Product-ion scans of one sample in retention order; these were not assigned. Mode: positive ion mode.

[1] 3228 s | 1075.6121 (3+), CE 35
{"ms2": [[1054.5546, 8], [1918.4047, 33], [1942.3702, 17], [1945.0398, 30], [1945.9270, 23], [1952.5974, 36], [1955.8827, 9], [1960.1003, 8], [1961.6755, 9], [1965.6532, 12], [1967.8466, 27], [1971.1917, 39], [1973.2185, 52], [1978.6407, 9], [1982.1783, 8], [1988.6149, 6], [1991.5481, 89], [1992.9435, 14], [1994.5411, 11], [1995.3627, 11], [1996.4613, 100], [1999.5286, 20]]}

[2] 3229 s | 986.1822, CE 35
{"ms2": [[693.3495, 19], [742.5637, 21], [786.0714, 25], [820.6987, 15], [830.9398, 22], [857.6592, 39], [970.0487, 100]]}

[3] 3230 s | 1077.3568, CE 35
{"ms2": [[625.2328, 29], [908.6941, 42], [1054.5173, 55], [1056.0846, 100], [1061.9799, 51]]}

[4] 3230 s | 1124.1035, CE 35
{"ms2": [[621.7389, 100], [1042.6003, 75], [1077.7935, 65]]}

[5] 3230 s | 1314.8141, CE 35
{"ms2": [[580.5099, 7], [582.7663, 5], [625.3617, 5], [1152.1421, 6], [1218.1364, 22], [1220.2031, 6], [1232.1599, 6], [1240.3385, 21], [1295.9221, 100]]}

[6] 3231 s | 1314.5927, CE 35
{"ms2": [[406.8758, 59], [506.7944, 42], [742.5406, 72], [795.7526, 40], [1094.9884, 52], [1190.5197, 100]]}

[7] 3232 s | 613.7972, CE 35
{"ms2": [[182.0040, 40], [297.1244, 25], [513.5711, 89], [557.8463, 92], [583.4366, 32], [590.4221, 100]]}

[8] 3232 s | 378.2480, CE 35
{"ms2": [[137.1505, 6], [169.1779, 44], [186.7786, 15], [196.7908, 26], [201.0007, 6], [235.9468, 11], [237.2749, 22], [244.0788, 8], [273.1162, 13], [289.0648, 21], [298.3164, 6], [302.1931, 9], [315.0960, 49], [329.1773, 29], [337.3040, 6], [343.1526, 43], [347.1234, 15], [350.1476, 10], [359.6971, 38], [361.1537, 100], [368.8524, 20]]}

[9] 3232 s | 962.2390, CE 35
{"ms2": [[334.3360, 100]]}

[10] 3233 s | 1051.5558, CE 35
{"ms2": [[856.6302, 100]]}

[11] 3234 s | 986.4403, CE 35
{"ms2": [[286.2986, 12], [656.7693, 18], [704.3662, 7], [707.2741, 6], [731.1781, 14], [748.8192, 12], [804.4669, 16], [822.7457, 23], [824.6746, 5], [859.8782, 8], [864.4238, 5], [884.1670, 70], [885.4990, 29], [898.6481, 40], [937.8453, 99], [938.9745, 11], [954.1680, 35], [957.9204, 100], [965.9967, 22], [968.9995, 17], [971.7903, 18], [973.2216, 14]]}

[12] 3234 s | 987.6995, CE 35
{"ms2": [[302.1004, 27], [486.9087, 42], [719.6836, 100], [902.7125, 17], [944.3523, 78]]}

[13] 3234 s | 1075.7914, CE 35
{"ms2": [[354.6660, 100], [750.3544, 33], [754.0903, 44], [977.3994, 20], [985.6082, 20], [1057.4580, 15]]}

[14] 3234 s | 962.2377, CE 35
{"ms2": [[594.8857, 100], [735.9818, 50]]}

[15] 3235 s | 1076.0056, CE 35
{"ms2": [[865.3458, 100]]}

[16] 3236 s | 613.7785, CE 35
{"ms2": [[175.1210, 32], [542.5318, 25], [552.3884, 50], [568.5269, 16], [595.2888, 100], [596.4975, 68]]}

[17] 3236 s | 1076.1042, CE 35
{"ms2": [[574.4881, 12], [615.1370, 10], [634.9293, 5], [725.5411, 15], [742.9073, 15], [759.3721, 11], [864.9116, 5], [1035.2080, 39], [1055.0354, 100], [1073.7205, 15]]}

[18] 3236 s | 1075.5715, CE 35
{"ms2": [[888.8916, 72], [1028.3868, 38], [1039.4161, 100], [1047.0731, 39], [1051.4684, 15]]}

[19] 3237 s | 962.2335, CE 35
{"ms2": [[278.9905, 12], [604.4752, 10], [699.9847, 13], [845.3591, 56], [862.4193, 8], [869.8926, 9], [904.4492, 28], [908.1985, 22], [915.4028, 31], [918.3839, 10], [942.5786, 10], [944.0215, 100]]}

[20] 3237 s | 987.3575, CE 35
{"ms2": [[630.8688, 100], [792.2852, 48], [863.6653, 17], [945.0576, 64], [955.4441, 36], [977.8695, 21]]}

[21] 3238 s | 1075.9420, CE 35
{"ms2": [[981.9536, 55], [1031.6462, 99], [1032.7083, 100]]}

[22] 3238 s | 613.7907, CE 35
{"ms2": [[324.0920, 13], [325.0122, 41], [357.2747, 16], [417.1719, 40], [419.0228, 13], [473.2208, 23], [497.3261, 31], [525.0483, 100], [549.1741, 81], [579.1611, 21], [584.6196, 29], [593.7016, 35], [595.1220, 20], [595.8374, 55], [603.2057, 90]]}

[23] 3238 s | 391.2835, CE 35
{"ms2": [[148.8853, 81], [150.0361, 100], [166.8383, 32], [167.9417, 21], [179.1293, 6], [189.1777, 15], [195.0061, 6], [209.0132, 12], [211.0086, 13], [232.2026, 12], [245.2011, 17], [279.1641, 73], [280.2166, 17], [325.3914, 13], [329.3780, 7], [342.9191, 12], [350.7823, 10], [357.1285, 33], [359.9965, 13], [361.2632, 16], [374.0650, 26], [375.0662, 25]]}

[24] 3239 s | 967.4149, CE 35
{"ms2": [[896.7070, 100]]}

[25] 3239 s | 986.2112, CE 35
{"ms2": [[548.2432, 40], [711.3909, 15], [725.0983, 4], [725.8385, 11], [749.6794, 11], [882.0354, 47], [939.7969, 5], [965.7020, 100]]}

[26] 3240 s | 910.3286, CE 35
{"ms2": [[297.7763, 23], [647.6404, 71], [837.9767, 82], [872.0682, 100], [904.7115, 42]]}

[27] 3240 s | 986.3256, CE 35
{"ms2": [[495.5919, 53], [613.8195, 10], [686.6420, 39], [873.9675, 12], [900.5592, 100], [906.9696, 16], [960.0905, 10], [970.0466, 21], [972.0825, 29], [978.4373, 51]]}

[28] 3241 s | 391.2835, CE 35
{"ms2": [[141.0407, 10], [143.8831, 9], [149.0357, 100], [150.1547, 94], [178.8997, 11], [182.9900, 13], [207.1424, 11], [259.8709, 27], [260.9218, 15], [261.7772, 21], [275.2267, 12], [279.0307, 70], [280.1432, 37], [292.2102, 10], [304.2205, 21], [329.1862, 58], [338.9513, 18], [346.3771, 17], [356.6721, 32], [357.3012, 26], [373.8825, 18], [374.8559, 28]]}

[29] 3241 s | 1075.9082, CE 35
{"ms2": [[787.6619, 13], [798.9788, 33], [825.8562, 13], [888.2719, 5], [897.8159, 100], [899.0518, 9], [899.8921, 5], [916.2577, 31], [1032.7275, 9], [1055.8905, 37]]}

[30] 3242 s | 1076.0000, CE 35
{"ms2": [[495.4013, 12], [536.5496, 15], [609.6238, 9], [682.4545, 18], [787.3004, 11], [900.3711, 26], [922.8112, 15], [963.0664, 74], [964.1699, 24], [1004.8402, 13], [1023.1572, 30], [1039.5742, 16], [1040.4534, 100], [1066.2058, 62]]}

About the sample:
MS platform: LTQ-FT (Thermo Fisher Scientific)
This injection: a blank or control run
Title: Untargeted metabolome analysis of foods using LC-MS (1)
